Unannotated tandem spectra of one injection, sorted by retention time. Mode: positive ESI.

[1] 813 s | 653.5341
           m/z (Th)  Relative intensity
           653.5342                9999
           283.2698                 384

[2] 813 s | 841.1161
           m/z (Th)  Relative intensity
           429.2802                3183
           231.1973                2489
           214.1578                3945
           173.1558                9999

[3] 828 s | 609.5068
           m/z (Th)  Relative intensity
           609.5062                9999
           609.3989                 122

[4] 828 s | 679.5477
           m/z (Th)  Relative intensity
           679.5491                9999

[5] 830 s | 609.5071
           m/z (Th)  Relative intensity
           609.5065                9999

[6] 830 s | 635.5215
           m/z (Th)  Relative intensity
           635.5219                9999
           614.5883                 406

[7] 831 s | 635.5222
           m/z (Th)  Relative intensity
           635.5221                9999
           615.5925                 283
           614.5870                 317
           311.2906                 256
           283.2668                 291

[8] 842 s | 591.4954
           m/z (Th)  Relative intensity
           591.4968                9999
           589.7333                1191
           589.4034                1091

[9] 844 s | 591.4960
           m/z (Th)  Relative intensity
           591.4956                9999
           589.7387                 962
           589.4031                 942

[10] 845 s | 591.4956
           m/z (Th)  Relative intensity
           591.4960                9999
           589.7388                 586
           589.4000                 864

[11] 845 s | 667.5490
           m/z (Th)  Relative intensity
           667.5472                9999
           283.2661                1151

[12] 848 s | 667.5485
           m/z (Th)  Relative intensity
           667.5491                9999
           311.2981                 306
           284.2706                 221

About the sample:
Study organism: Homo sapiens
Acquired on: maXis
Health: no asthma
Material: child mattress dust
Study: Mattress Dust
